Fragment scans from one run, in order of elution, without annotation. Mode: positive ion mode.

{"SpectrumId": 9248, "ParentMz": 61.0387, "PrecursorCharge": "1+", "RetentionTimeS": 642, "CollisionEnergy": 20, "peakList": {"44.4184": 100, "58.6095": 100}}

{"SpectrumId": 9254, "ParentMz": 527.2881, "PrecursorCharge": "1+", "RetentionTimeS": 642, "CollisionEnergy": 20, "peakList": {"44.0131": 7, "61.0388": 100, "107.0830": 4, "133.0992": 6, "141.0164": 5, "147.1152": 6, "159.1140": 7, "187.1478": 4, "191.1405": 5, "199.1453": 8, "215.1779": 7, "237.0683": 5, "255.2065": 48, "256.2090": 8, "273.2172": 30, "274.2191": 10, "291.2285": 9, "431.2328": 9}}

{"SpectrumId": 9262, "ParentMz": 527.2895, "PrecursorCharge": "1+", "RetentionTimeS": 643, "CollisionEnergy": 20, "peakList": {"44.0132": 5, "61.0387": 100, "141.0154": 6, "159.1142": 4, "173.1300": 5, "199.1446": 8, "215.1763": 6, "216.1789": 3, "237.0678": 4, "255.2074": 36, "256.2103": 11, "273.2174": 33, "274.2196": 7, "291.2271": 18, "351.2570": 4, "431.2369": 14, "432.2384": 3}}

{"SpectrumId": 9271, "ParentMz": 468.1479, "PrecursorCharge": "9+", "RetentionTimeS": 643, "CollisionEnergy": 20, "peakList": {"57.0677": 5, "121.0984": 6, "133.0993": 5, "135.1155": 6, "145.0987": 15, "147.1147": 6, "149.1286": 5, "159.1149": 11, "161.1283": 8, "173.1294": 8, "215.1752": 13, "255.2071": 62, "256.2114": 13, "273.2169": 37, "274.2236": 7, "291.1161": 100, "291.2253": 8, "292.1188": 18}}

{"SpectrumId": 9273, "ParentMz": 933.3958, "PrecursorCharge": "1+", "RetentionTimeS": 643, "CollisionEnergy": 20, "peakList": {"141.0166": 3, "145.0972": 4, "177.0375": 3, "255.2082": 5, "256.2076": 3, "273.2157": 5, "274.2187": 4, "291.1161": 75, "292.1179": 14, "293.2037": 3, "431.2380": 5, "467.1454": 100, "467.2641": 5, "468.1506": 27, "468.2628": 5, "469.1560": 7, "757.3561": 4}}

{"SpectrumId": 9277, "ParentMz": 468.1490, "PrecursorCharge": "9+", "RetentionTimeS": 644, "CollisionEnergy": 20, "peakList": {"55.0530": 5, "67.0535": 7, "109.1006": 4, "147.1126": 6, "157.0987": 5, "159.1144": 6, "173.1297": 4, "175.1461": 3, "199.1461": 5, "215.1761": 13, "255.2064": 47, "256.2104": 13, "273.1039": 4, "273.2166": 31, "291.1161": 100, "291.2273": 8, "292.1184": 18, "468.1497": 6}}

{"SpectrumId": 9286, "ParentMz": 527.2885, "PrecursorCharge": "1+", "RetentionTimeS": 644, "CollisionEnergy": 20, "peakList": {"61.0386": 100, "135.1147": 5, "141.0158": 5, "159.1137": 7, "161.1304": 5, "173.1301": 9, "199.1458": 7, "215.1752": 9, "255.2073": 50, "256.2113": 8, "273.2173": 37, "274.2202": 7, "291.2270": 27, "292.2314": 4, "351.2609": 4, "431.2375": 7}}

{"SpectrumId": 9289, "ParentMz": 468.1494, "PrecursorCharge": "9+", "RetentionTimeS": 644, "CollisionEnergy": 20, "peakList": {"81.0676": 4, "107.0838": 4, "133.0992": 6, "145.0993": 5, "147.1154": 7, "159.1152": 10, "161.1294": 4, "173.1298": 5, "199.1451": 7, "215.1762": 13, "255.2072": 60, "256.2096": 6, "273.2175": 30, "274.2212": 9, "291.1154": 100, "291.2305": 6, "292.1191": 20, "468.1496": 4}}

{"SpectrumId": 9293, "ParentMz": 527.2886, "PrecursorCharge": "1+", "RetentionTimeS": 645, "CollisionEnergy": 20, "peakList": {"44.0125": 4, "61.0388": 100, "141.0168": 4, "145.0988": 5, "159.1148": 3, "173.1307": 6, "199.1458": 8, "213.1616": 5, "215.1784": 4, "255.2066": 30, "256.2100": 9, "273.2177": 37, "274.2207": 10, "291.2284": 15, "351.2578": 4, "431.2360": 11}}

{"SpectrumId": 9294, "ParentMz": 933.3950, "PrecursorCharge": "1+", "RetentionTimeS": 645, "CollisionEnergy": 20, "peakList": {"273.2175": 4, "291.1159": 54, "292.1202": 13, "431.2336": 5, "467.1456": 100, "468.1483": 13, "469.1515": 6}}

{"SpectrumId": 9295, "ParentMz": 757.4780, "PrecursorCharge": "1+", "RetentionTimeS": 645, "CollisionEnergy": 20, "peakList": {"145.0983": 20, "159.1141": 11, "184.0711": 100, "199.1469": 9, "255.2068": 90, "256.2086": 18, "273.2181": 99, "274.2170": 9, "291.2282": 74, "431.2337": 38, "431.3442": 9, "432.2372": 9, "449.2266": 9, "449.2477": 11, "450.2508": 16, "467.2544": 26, "500.2730": 9, "582.4553": 12}}

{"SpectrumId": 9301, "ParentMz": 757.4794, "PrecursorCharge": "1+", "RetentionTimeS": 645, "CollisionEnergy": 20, "peakList": {"132.0591": 8, "147.1141": 7, "163.1469": 9, "184.0708": 96, "185.0759": 7, "215.1757": 17, "255.2073": 100, "256.2114": 15, "271.1283": 7, "273.2174": 39, "291.2282": 35, "292.2312": 14, "431.2367": 65, "449.2443": 10, "450.2480": 8, "467.2542": 23, "489.2325": 8, "581.4425": 15}}

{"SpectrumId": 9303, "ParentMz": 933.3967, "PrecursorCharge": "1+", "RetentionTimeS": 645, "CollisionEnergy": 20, "peakList": {"255.2101": 3, "291.1153": 74, "292.1170": 13, "431.2361": 6, "467.1457": 100, "468.1493": 17, "469.1437": 3, "847.2705": 3}}

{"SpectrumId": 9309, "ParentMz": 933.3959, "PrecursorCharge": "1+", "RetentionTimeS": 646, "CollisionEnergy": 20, "peakList": {"273.2187": 5, "291.1162": 87, "292.1206": 11, "313.0994": 8, "467.1454": 100, "468.1493": 20, "469.1505": 6, "931.1785": 3}}

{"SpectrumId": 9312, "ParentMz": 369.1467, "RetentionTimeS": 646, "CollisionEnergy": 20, "peakList": {"41.0377": 70, "43.0185": 88, "43.0541": 100, "44.0486": 77, "59.0492": 52, "71.0475": 74, "71.0846": 81, "98.1022": 84, "127.1464": 63, "160.0561": 85, "193.1153": 71, "194.1175": 53, "199.0186": 59, "211.1146": 56, "227.1277": 55, "236.2329": 55, "251.1513": 63, "315.1909": 60}}

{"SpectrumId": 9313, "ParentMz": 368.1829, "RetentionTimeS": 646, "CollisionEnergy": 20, "peakList": {"41.0385": 98, "43.0174": 44, "45.0333": 46, "55.0525": 71, "57.0686": 65, "61.0389": 96, "67.0654": 47, "93.0840": 71, "98.9506": 76, "125.0828": 52, "130.0425": 42, "131.0824": 52, "181.0079": 53, "192.0770": 44, "199.0169": 100, "217.0292": 46, "261.0961": 61, "262.0468": 62}}

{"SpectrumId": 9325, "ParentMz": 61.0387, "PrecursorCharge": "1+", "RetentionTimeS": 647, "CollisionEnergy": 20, "peakList": {"45.3704": 100}}

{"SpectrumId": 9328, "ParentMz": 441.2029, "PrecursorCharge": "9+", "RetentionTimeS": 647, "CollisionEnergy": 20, "peakList": {"45.0328": 88, "45.0415": 35, "51.0213": 36, "57.0690": 100, "89.0569": 39, "133.0834": 35, "149.0953": 26, "160.0725": 33, "191.1044": 28, "192.1386": 27, "233.2247": 31, "247.1650": 40, "247.1761": 28, "247.2014": 25, "255.1268": 35, "265.1749": 68, "315.1820": 32, "443.2184": 29}}

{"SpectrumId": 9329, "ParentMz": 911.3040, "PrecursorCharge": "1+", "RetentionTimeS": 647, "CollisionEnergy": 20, "peakList": {"141.0154": 5, "210.1175": 5, "251.1253": 6, "255.2019": 4, "278.2399": 4, "291.1150": 100, "292.1189": 4, "351.2271": 3, "431.2325": 8, "442.9397": 3, "467.1447": 75, "467.2060": 4, "468.1506": 20, "469.1043": 5, "469.1363": 4, "501.2305": 4, "515.2507": 4, "524.1761": 3}}

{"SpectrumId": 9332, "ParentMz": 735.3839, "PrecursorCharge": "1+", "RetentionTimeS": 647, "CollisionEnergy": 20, "peakList": {"126.0531": 3, "133.0839": 3, "186.0761": 5, "209.1140": 100, "210.1182": 26, "251.1247": 56, "255.2063": 4, "255.2350": 4, "269.1353": 30, "270.1374": 6, "271.0505": 3, "273.2182": 4, "274.2197": 3, "282.2735": 4, "291.2245": 4, "311.1937": 3, "489.2434": 6, "507.2467": 5}}

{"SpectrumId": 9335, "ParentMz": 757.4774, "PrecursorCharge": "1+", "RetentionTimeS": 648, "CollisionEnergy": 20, "peakList": {"123.1144": 11, "138.0534": 6, "141.0170": 9, "145.1033": 5, "151.1072": 6, "173.1340": 7, "184.0710": 100, "255.2071": 35, "256.2097": 17, "273.2174": 28, "291.2281": 11, "324.0163": 5, "353.1888": 5, "431.2365": 13, "432.2411": 5, "581.4484": 8, "730.8207": 11, "749.3041": 6}}

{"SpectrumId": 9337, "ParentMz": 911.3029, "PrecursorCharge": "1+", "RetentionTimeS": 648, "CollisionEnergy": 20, "peakList": {"149.1302": 6, "169.0618": 6, "245.1294": 5, "251.1256": 8, "255.2002": 8, "256.2081": 8, "267.2247": 6, "273.2162": 9, "274.2171": 11, "291.1167": 78, "292.1224": 6, "292.1309": 7, "326.1215": 6, "429.1068": 6, "448.3077": 9, "467.1436": 100, "468.1506": 17, "469.1535": 7}}

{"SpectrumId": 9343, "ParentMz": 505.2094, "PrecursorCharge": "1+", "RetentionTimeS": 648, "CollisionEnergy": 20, "peakList": {"61.0395": 8, "105.0670": 3, "131.0855": 3, "139.0379": 12, "153.0510": 4, "209.1139": 100, "210.1172": 9, "251.1245": 82, "252.1255": 14, "269.1341": 10, "330.2017": 10, "505.2149": 5}}

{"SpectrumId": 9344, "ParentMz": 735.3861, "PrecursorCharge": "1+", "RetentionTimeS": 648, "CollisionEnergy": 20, "peakList": {"52.0027": 5, "95.0853": 4, "155.0321": 4, "175.1465": 5, "184.0701": 13, "209.1147": 100, "210.1164": 7, "250.9996": 7, "251.1249": 71, "252.1292": 6, "254.1317": 4, "255.2028": 4, "269.1358": 20, "291.2263": 4, "431.2352": 4, "489.2420": 10, "669.7038": 4, "733.6049": 4}}

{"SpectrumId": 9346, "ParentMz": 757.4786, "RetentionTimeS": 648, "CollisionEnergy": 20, "peakList": {"124.9979": 12, "147.1156": 8, "184.0714": 100, "185.1258": 9, "215.1735": 12, "255.2076": 57, "256.2108": 10, "273.2166": 41, "274.2184": 18, "291.2271": 43, "292.2347": 7, "383.0971": 7, "431.2365": 32, "432.2375": 7, "467.2574": 24, "571.4420": 10, "581.4485": 21, "582.4464": 9}}

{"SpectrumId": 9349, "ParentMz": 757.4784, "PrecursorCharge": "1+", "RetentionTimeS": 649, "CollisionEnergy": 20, "peakList": {"124.9969": 12, "133.0981": 8, "147.1138": 8, "184.0710": 81, "184.1112": 8, "185.0741": 13, "199.1446": 7, "215.1754": 18, "255.2075": 100, "273.2170": 69, "291.2286": 24, "292.2346": 12, "383.3312": 7, "431.2365": 32, "432.2400": 25, "449.2455": 12, "467.2631": 9, "581.4450": 13}}

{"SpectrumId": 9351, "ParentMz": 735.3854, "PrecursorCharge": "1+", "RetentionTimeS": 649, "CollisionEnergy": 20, "peakList": {"184.0714": 9, "187.1306": 3, "209.1144": 100, "209.1463": 3, "210.1201": 6, "211.1218": 4, "213.1590": 4, "251.1244": 72, "252.1255": 4, "255.2097": 4, "269.1345": 22, "270.1373": 9, "273.2189": 6, "289.9750": 4, "291.2264": 5, "357.2700": 4, "399.1556": 4, "431.2361": 6}}

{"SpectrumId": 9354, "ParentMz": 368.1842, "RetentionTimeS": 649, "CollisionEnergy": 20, "peakList": {"41.0386": 87, "42.9866": 29, "45.0332": 100, "54.0329": 35, "71.0780": 26, "89.0571": 22, "123.0242": 44, "125.0928": 23, "135.1169": 19, "146.0972": 32, "159.1166": 44, "161.1288": 37, "172.8806": 32, "193.1183": 17, "202.0875": 24, "303.0983": 17, "303.1393": 14, "325.1710": 21}}

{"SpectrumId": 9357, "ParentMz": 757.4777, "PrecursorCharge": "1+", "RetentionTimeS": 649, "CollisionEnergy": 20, "peakList": {"141.0172": 10, "145.0981": 7, "159.1147": 17, "160.1193": 6, "184.0704": 84, "199.1452": 7, "215.1732": 9, "255.2059": 100, "256.2112": 15, "273.2176": 69, "274.2234": 9, "291.2263": 72, "292.2285": 11, "431.2367": 62, "432.2379": 20, "449.2421": 10, "467.2625": 6, "581.4467": 8}}

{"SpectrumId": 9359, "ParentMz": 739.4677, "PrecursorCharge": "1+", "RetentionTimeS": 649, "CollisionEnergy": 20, "peakList": {"121.0995": 14, "135.0782": 9, "145.0980": 16, "151.1100": 7, "159.1139": 11, "161.1310": 10, "215.0513": 8, "251.1226": 12, "255.2063": 98, "256.2077": 24, "270.1378": 7, "273.2185": 23, "291.2275": 9, "413.1713": 10, "431.2368": 100, "432.2389": 32, "433.2397": 9, "489.2362": 19}}

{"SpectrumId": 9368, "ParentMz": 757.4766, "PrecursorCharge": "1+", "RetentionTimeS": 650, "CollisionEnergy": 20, "peakList": {"159.0256": 7, "175.1462": 5, "184.0708": 60, "199.1454": 8, "215.1761": 14, "255.2070": 100, "256.2111": 17, "273.2173": 66, "274.2195": 6, "291.2260": 58, "292.2306": 14, "431.2383": 34, "432.2371": 8, "449.2433": 15, "467.2563": 7, "581.4519": 14, "582.4496": 6, "757.4717": 6}}

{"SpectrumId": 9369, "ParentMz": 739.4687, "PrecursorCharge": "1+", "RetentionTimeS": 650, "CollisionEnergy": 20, "peakList": {"103.0498": 4, "133.0984": 3, "145.0999": 3, "147.1150": 8, "159.1131": 4, "173.1292": 6, "215.1745": 5, "253.1327": 7, "255.2061": 49, "256.2115": 22, "257.2135": 3, "273.2175": 15, "313.2095": 4, "431.2360": 100, "432.2395": 17, "433.2469": 7, "449.2462": 7, "449.2742": 3}}

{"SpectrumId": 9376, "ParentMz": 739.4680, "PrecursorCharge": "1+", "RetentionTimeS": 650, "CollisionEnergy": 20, "peakList": {"117.0664": 12, "136.1195": 6, "137.1303": 6, "159.1147": 8, "199.1441": 10, "211.1214": 5, "251.1224": 5, "255.2068": 76, "256.2111": 11, "271.0788": 6, "273.2162": 34, "274.2175": 5, "431.2358": 100, "432.2383": 28, "433.2496": 5, "449.2456": 11, "489.2401": 7, "721.4523": 5}}

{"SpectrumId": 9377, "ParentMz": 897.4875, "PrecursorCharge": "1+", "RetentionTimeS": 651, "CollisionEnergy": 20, "peakList": {"131.0323": 5, "145.0975": 11, "146.1021": 6, "147.1129": 6, "255.2074": 96, "256.2107": 10, "273.2182": 45, "291.2265": 5, "367.0750": 5, "431.2371": 100, "431.2645": 9, "432.2406": 38, "449.2466": 10, "479.2057": 4, "721.4597": 10, "813.2597": 7, "858.4430": 7, "897.4897": 6}}

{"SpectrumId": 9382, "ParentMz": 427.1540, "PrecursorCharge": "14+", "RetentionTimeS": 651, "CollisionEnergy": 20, "peakList": {"43.0178": 7, "55.0181": 6, "85.0275": 7, "105.0691": 15, "123.1127": 7, "135.0429": 9, "139.0380": 15, "153.0534": 19, "209.1146": 100, "210.1167": 29, "247.1297": 12, "251.1245": 54, "269.1366": 8, "275.1262": 9, "317.1331": 8, "371.7340": 7, "409.1436": 12, "410.1515": 10}}

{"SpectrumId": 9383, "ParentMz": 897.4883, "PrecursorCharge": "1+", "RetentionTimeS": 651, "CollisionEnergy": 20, "peakList": {"133.0986": 4, "135.1147": 6, "159.0263": 4, "199.1446": 4, "200.1532": 5, "255.2065": 80, "256.2104": 26, "257.2145": 4, "273.2167": 17, "354.1579": 5, "431.2373": 100, "432.2389": 39, "433.2433": 7, "449.2477": 5, "449.2718": 5, "450.2509": 4, "721.4626": 6, "897.4943": 9}}

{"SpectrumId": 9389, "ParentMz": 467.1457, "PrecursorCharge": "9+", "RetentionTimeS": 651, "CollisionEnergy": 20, "peakList": {"107.0837": 8, "133.0981": 9, "135.1144": 5, "145.0984": 11, "147.1150": 15, "159.1138": 14, "173.1292": 9, "199.1457": 9, "215.1778": 6, "216.1796": 7, "255.2070": 42, "256.2102": 13, "273.2167": 37, "274.2215": 9, "291.1156": 100, "291.2249": 10, "292.1188": 11, "467.1469": 17}}

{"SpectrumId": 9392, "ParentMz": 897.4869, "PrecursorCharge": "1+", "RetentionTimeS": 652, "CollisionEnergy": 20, "peakList": {"145.0998": 12, "191.1397": 7, "255.2072": 83, "256.2111": 24, "257.2141": 10, "273.2172": 28, "274.2213": 12, "412.2443": 4, "431.2372": 100, "432.2390": 37, "433.2386": 11, "449.2472": 7, "451.2543": 6, "721.4619": 11, "722.4664": 11, "726.2139": 4, "864.5685": 4, "897.4829": 10}}

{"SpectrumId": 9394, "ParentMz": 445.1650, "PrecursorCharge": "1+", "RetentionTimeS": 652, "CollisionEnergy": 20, "peakList": {"61.0373": 5, "121.0258": 5, "135.0418": 5, "153.0521": 19, "154.0551": 4, "170.9576": 5, "179.1062": 4, "209.1147": 100, "210.1186": 11, "211.1210": 4, "223.1288": 5, "235.1688": 5, "251.1249": 59, "252.1261": 17, "253.2105": 4, "269.1341": 5, "311.1882": 5, "366.1818": 4}}

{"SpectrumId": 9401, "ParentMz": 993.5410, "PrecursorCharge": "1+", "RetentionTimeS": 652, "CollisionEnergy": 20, "peakList": {"61.0380": 27, "141.0169": 7, "159.0258": 3, "177.0396": 3, "255.2080": 20, "256.2117": 7, "273.2150": 23, "274.2201": 8, "291.2249": 11, "341.3005": 3, "431.2373": 7, "449.2471": 6, "450.2506": 4, "510.2785": 3, "527.2885": 100, "528.2934": 27, "529.2946": 5, "530.2286": 6}}

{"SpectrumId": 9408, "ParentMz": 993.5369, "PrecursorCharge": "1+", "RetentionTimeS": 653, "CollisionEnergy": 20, "peakList": {"61.0392": 32, "62.0437": 5, "201.1597": 5, "210.1160": 5, "255.2086": 25, "273.2165": 31, "352.2522": 5, "431.2375": 15, "432.2370": 6, "450.2523": 8, "509.2819": 9, "511.2813": 7, "527.2881": 100, "528.2925": 40, "530.2966": 5, "643.2827": 4, "761.8245": 5, "950.5445": 5}}

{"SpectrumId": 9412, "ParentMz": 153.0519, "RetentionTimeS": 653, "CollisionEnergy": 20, "peakList": {"44.7290": 9, "51.0280": 38, "58.6528": 9, "65.0378": 100, "66.7763": 9, "91.7149": 9, "93.7172": 9, "97.4991": 9, "123.9937": 9, "133.0892": 9, "145.7254": 9}}

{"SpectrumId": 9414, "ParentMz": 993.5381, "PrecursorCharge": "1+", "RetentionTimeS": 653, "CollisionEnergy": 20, "peakList": {"44.0149": 5, "61.0382": 42, "134.0940": 5, "159.1149": 7, "237.0697": 11, "255.2070": 29, "273.2179": 48, "291.2299": 24, "351.2621": 6, "431.2344": 22, "449.2382": 15, "452.2533": 5, "509.2792": 15, "527.2881": 100, "528.2888": 19, "529.2328": 9, "529.2924": 9, "907.2386": 5}}

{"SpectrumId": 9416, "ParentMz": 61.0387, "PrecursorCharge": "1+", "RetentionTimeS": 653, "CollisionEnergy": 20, "peakList": {"61.0061": 100}}

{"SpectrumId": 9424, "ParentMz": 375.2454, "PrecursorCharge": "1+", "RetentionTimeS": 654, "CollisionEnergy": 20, "peakList": {"45.0524": 14, "81.0653": 4, "105.0666": 11, "106.0630": 3, "121.0988": 13, "161.0560": 10, "165.0870": 4, "214.1949": 3, "232.0838": 15, "238.1064": 13, "245.1147": 14, "292.9219": 13, "314.1959": 8, "335.1932": 14, "358.1953": 10, "359.2125": 12, "362.1148": 12, "375.2444": 100}}

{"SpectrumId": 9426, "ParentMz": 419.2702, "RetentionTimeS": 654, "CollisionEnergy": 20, "peakList": {"43.0175": 12, "54.0199": 3, "83.1124": 3, "86.0929": 17, "89.8937": 3, "114.0641": 11, "123.1187": 9, "128.0621": 14, "155.0079": 22, "155.0239": 3, "159.0613": 15, "193.0458": 6, "207.1738": 7, "236.0009": 3, "245.1845": 12, "357.1999": 9, "392.2181": 10, "419.2710": 100}}

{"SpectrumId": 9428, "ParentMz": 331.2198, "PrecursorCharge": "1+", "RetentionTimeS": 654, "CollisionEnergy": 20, "peakList": {"60.0425": 68, "70.0719": 60, "71.0486": 57, "121.0967": 100, "131.0482": 68, "143.0846": 60, "151.0919": 46, "157.0978": 94, "161.0999": 73, "171.1119": 63, "254.1216": 70, "255.2107": 49, "261.1853": 54, "273.2154": 51, "277.0507": 78, "285.1083": 73, "315.2266": 76, "331.2194": 100}}

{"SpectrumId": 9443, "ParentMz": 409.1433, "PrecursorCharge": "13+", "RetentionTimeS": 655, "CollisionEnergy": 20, "peakList": {"41.0377": 53, "43.0172": 25, "55.0159": 29, "61.0404": 33, "89.0583": 31, "136.0449": 24, "137.0659": 33, "139.0359": 100, "155.1392": 52, "169.0963": 25, "174.1369": 24, "189.1022": 25, "209.1143": 46, "211.1216": 25, "218.1228": 30, "309.1454": 28, "321.1318": 25, "349.2300": 26}}

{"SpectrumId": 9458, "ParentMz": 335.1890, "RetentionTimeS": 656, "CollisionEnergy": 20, "peakList": {"55.0158": 69, "109.0987": 29, "119.0835": 32, "123.1149": 27, "124.0108": 25, "128.0585": 33, "141.0174": 39, "143.0848": 28, "152.0288": 23, "157.1012": 27, "165.0881": 26, "187.1106": 27, "195.1123": 16, "215.1803": 35, "229.1914": 19, "245.1822": 35, "250.0259": 27, "335.1918": 100}}

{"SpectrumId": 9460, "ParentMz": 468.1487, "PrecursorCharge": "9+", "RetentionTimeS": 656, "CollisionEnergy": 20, "peakList": {"43.0170": 32, "44.0484": 15, "145.0976": 20, "147.1147": 25, "148.1167": 22, "173.1283": 18, "199.1463": 37, "204.1775": 15, "251.1208": 15, "255.2068": 50, "256.2098": 17, "273.2171": 100, "274.2231": 40, "291.1159": 82, "291.2103": 16, "307.1838": 15, "389.2662": 14, "468.1511": 21}}

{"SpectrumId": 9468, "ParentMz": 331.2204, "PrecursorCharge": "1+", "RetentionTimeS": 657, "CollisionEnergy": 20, "peakList": {"55.0517": 72, "124.9616": 80, "133.9990": 62, "135.0781": 65, "145.0981": 72, "157.1010": 87, "167.1031": 72, "184.0709": 100, "206.8712": 33, "218.8661": 90, "233.1000": 48, "235.1346": 47, "241.0642": 60, "253.1926": 58, "256.2133": 85, "257.2430": 85, "269.1505": 47, "331.2206": 32}}

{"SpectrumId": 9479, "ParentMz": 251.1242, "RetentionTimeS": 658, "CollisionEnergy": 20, "peakList": {"42.0406": 31, "43.1764": 5, "46.9970": 5, "53.0366": 26, "55.6493": 5, "57.0331": 37, "57.0686": 23, "62.8492": 5, "65.5898": 5, "67.0526": 27, "73.3741": 5, "81.0706": 31, "83.0839": 39, "135.0433": 23, "136.0449": 22, "209.1147": 100, "209.1707": 17, "215.1762": 24}}

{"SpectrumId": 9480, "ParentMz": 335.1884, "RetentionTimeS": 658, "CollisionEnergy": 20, "peakList": {"43.0540": 100, "45.0323": 36, "55.6024": 5, "57.0687": 38, "58.1244": 5, "69.6003": 5, "77.0375": 25, "85.3395": 5, "123.0787": 24, "141.0148": 20, "151.0430": 8, "182.1048": 24, "183.1140": 24, "301.2275": 19, "314.2791": 6, "317.2109": 28, "318.1675": 19, "335.1920": 51}}

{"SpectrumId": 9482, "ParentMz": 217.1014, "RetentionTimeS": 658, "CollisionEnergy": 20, "peakList": {"43.0538": 47, "44.0481": 47, "49.4118": 12, "53.7257": 12, "55.0541": 60, "56.0298": 12, "60.0769": 12, "67.0540": 100, "89.2066": 12, "98.7290": 12, "114.4924": 12, "129.7451": 12, "131.0808": 43, "137.2664": 12, "145.0983": 70, "158.9703": 62, "159.1133": 62, "217.1032": 40}}

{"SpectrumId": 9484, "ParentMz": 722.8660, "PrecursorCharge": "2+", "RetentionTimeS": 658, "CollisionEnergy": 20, "peakList": {"181.0056": 26, "184.0706": 24, "199.0178": 41, "211.1167": 36, "217.0295": 20, "255.2056": 47, "265.4749": 27, "273.2162": 26, "291.2294": 27, "313.2083": 45, "355.2148": 24, "355.9911": 27, "420.6319": 31, "431.2359": 30, "471.2193": 33, "489.2399": 100, "490.2402": 48, "491.2493": 41}}

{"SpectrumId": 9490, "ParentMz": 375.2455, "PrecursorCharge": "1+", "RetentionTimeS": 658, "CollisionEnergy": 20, "peakList": {"43.0547": 24, "79.0062": 3, "85.0260": 14, "173.0925": 12, "175.0716": 17, "195.8886": 3, "196.1439": 3, "201.0539": 15, "243.2514": 12, "263.0708": 3, "275.2015": 12, "303.2264": 12, "325.0616": 17, "335.2216": 8, "355.8668": 3, "356.2611": 14, "357.1992": 8, "375.2454": 100}}

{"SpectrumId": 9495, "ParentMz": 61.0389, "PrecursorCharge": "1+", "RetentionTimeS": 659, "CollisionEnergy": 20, "peakList": {"44.0120": 100}}

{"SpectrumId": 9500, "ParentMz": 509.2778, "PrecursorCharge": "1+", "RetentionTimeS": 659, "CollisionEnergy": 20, "peakList": {"61.0384": 100, "61.0458": 16, "107.0837": 13, "123.0420": 18, "144.0945": 16, "166.0916": 14, "202.0269": 16, "213.1612": 20, "255.2093": 44, "256.2074": 17, "273.2163": 17, "279.2273": 27, "299.2359": 14, "317.2426": 14, "332.2176": 24, "333.2230": 16, "335.2162": 13, "355.1317": 23}}

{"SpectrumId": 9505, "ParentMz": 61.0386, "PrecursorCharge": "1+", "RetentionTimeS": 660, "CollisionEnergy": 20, "peakList": {"50.2639": 100}}

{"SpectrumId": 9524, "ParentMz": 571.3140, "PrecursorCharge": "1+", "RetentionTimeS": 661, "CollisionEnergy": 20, "peakList": {"61.0382": 22, "129.0691": 22, "145.0983": 18, "171.1173": 23, "177.1255": 17, "199.1464": 20, "213.1608": 17, "257.2197": 24, "271.2399": 27, "281.2260": 40, "299.2326": 100, "300.2387": 19, "317.2432": 68, "335.2508": 39, "362.1180": 22, "381.2629": 17, "485.3363": 19, "493.2715": 25}}

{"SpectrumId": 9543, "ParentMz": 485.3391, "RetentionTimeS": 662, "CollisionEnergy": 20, "peakList": {"57.0674": 44, "71.0834": 36, "89.0564": 38, "118.0739": 33, "135.1153": 37, "141.0153": 25, "149.0937": 26, "159.1127": 38, "163.1090": 41, "185.0482": 39, "255.2053": 29, "256.2162": 43, "291.2265": 36, "309.1415": 31, "310.1363": 29, "311.1574": 42, "311.2130": 100, "312.9710": 29}}

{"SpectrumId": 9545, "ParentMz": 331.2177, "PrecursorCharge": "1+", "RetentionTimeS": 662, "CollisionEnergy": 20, "peakList": {"40.0262": 58, "40.0402": 12, "51.0224": 57, "51.9413": 68, "53.0377": 60, "57.0698": 81, "113.0062": 18, "127.8615": 12, "130.0465": 44, "171.1135": 50, "207.0779": 68, "207.1096": 62, "215.0654": 64, "221.1513": 69, "243.0661": 17, "263.1398": 49, "315.0654": 61, "331.2202": 100}}

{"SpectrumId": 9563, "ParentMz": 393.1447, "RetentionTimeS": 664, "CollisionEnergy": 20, "peakList": {"62.2413": 16, "63.5815": 16, "71.0836": 81, "85.6534": 16, "137.1288": 69, "139.0066": 40, "163.0725": 38, "175.1083": 100, "187.1149": 98, "227.1400": 55, "241.1553": 86, "255.0573": 29, "262.2463": 48, "281.2233": 86, "295.2075": 50, "339.1896": 45, "347.2155": 66, "377.0959": 50}}

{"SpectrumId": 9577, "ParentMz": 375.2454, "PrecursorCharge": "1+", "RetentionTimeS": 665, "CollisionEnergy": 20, "peakList": {"52.9988": 8, "121.0621": 11, "128.9925": 2, "146.1049": 6, "162.9221": 2, "197.0912": 6, "215.0036": 4, "219.1184": 5, "227.1427": 8, "267.1315": 7, "269.0617": 6, "317.1647": 4, "341.1702": 6, "359.1806": 6, "362.8027": 2, "375.2443": 100}}

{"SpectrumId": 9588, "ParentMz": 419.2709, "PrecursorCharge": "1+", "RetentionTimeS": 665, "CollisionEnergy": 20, "peakList": {"67.0499": 21, "85.1001": 16, "169.0843": 16, "178.0667": 15, "179.1774": 19, "205.1575": 15, "215.0794": 15, "258.1487": 16, "280.2089": 16, "291.1329": 15, "305.7060": 11, "331.1389": 20, "331.2267": 6, "339.2321": 7, "340.1490": 24, "350.8494": 10, "362.7546": 29, "419.2706": 100}}

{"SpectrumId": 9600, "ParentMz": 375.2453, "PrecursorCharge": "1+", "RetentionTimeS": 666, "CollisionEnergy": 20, "peakList": {"113.9495": 9, "131.0826": 6, "154.1559": 6, "189.8645": 4, "195.8666": 2, "202.0968": 9, "207.1140": 9, "219.1532": 5, "258.0753": 2, "281.8261": 4, "296.3477": 2, "315.1908": 7, "319.3370": 2, "337.2132": 2, "345.9742": 2, "375.2451": 100}}

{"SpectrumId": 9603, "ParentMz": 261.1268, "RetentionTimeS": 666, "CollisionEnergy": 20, "peakList": {"53.8929": 12, "53.9460": 12, "138.0668": 12, "145.0448": 76, "171.0335": 12, "172.0163": 18, "173.1299": 58, "183.0610": 12, "203.1774": 39, "261.1279": 100}}

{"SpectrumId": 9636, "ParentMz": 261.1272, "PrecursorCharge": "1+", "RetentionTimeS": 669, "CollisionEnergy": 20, "peakList": {"80.0629": 96, "81.0685": 68, "107.9653": 17, "109.1029": 60, "134.0028": 19, "209.0780": 49, "220.9873": 47, "261.1242": 100}}

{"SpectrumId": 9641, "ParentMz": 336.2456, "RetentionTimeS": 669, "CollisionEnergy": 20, "peakList": {"43.0515": 60, "106.0698": 38, "124.1176": 46, "128.9820": 55, "130.0626": 44, "141.0689": 61, "142.0754": 31, "159.1149": 31, "160.1179": 39, "187.1436": 44, "201.1609": 37, "215.1758": 58, "225.1312": 40, "232.1731": 43, "271.2373": 34, "279.1604": 38, "299.2320": 100, "305.1356": 37}}

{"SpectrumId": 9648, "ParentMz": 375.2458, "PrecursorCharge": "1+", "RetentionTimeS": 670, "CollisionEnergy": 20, "peakList": {"46.0643": 18, "49.9524": 3, "71.0832": 22, "109.0327": 3, "134.0827": 18, "162.0183": 14, "165.0865": 6, "175.1359": 3, "187.1436": 14, "212.0148": 6, "213.9747": 8, "241.1549": 12, "258.1509": 10, "267.7567": 16, "268.1021": 10, "325.1598": 17, "341.2044": 12, "375.2451": 100}}

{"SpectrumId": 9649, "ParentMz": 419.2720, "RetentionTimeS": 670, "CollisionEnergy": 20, "peakList": {"57.0330": 21, "93.0672": 24, "159.0768": 15, "209.1304": 10, "239.1259": 3, "263.1011": 12, "291.1008": 20, "293.1145": 10, "303.0520": 3, "305.0990": 15, "313.0516": 14, "319.0197": 7, "359.2251": 3, "362.7309": 3, "363.1708": 10, "384.1816": 14, "402.2574": 15, "419.2719": 100}}

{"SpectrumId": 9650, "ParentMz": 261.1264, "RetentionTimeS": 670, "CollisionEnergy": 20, "peakList": {"56.0639": 12, "56.9452": 74, "58.0632": 74, "67.0530": 62, "68.0602": 100, "97.9466": 12, "135.1205": 68, "145.0645": 47, "159.1153": 50, "159.1686": 12, "169.0455": 12, "174.1182": 12, "175.0528": 39, "200.8961": 12, "206.8249": 12, "231.2634": 12, "236.9991": 12}}

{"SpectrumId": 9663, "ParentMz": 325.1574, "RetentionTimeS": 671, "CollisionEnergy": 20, "peakList": {"45.0322": 77, "61.0373": 91, "62.0416": 100, "62.9815": 62, "67.0655": 54, "98.9822": 14, "159.0534": 78, "168.0930": 66, "171.0770": 57, "171.1132": 69, "203.9911": 14, "218.7829": 14, "225.0534": 31, "225.1684": 58, "237.9073": 14, "247.0948": 86, "280.1862": 28, "309.2944": 45}}

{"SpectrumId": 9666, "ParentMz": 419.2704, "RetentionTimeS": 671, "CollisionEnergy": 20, "peakList": {"40.9612": 20, "65.0372": 21, "73.9163": 4, "97.8844": 4, "99.9808": 4, "108.9802": 4, "137.0587": 11, "147.1135": 18, "166.0452": 9, "180.1003": 10, "184.0727": 16, "280.2600": 9, "291.2251": 8, "292.1016": 16, "296.9483": 6, "323.1197": 18, "340.1486": 13, "419.2708": 100}}

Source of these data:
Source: Homo sapiens
MS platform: Bruker TIMS tof MS
Sample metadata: material: urine; extract: untreated raw urine; chromatography: Reversed phase; Bruker Intensity Solo 1.8 C18-2 (2.1 × 100 mm 1.8 μm 90 Å); sample source: Urine; factor: Metabolite peak Area
Data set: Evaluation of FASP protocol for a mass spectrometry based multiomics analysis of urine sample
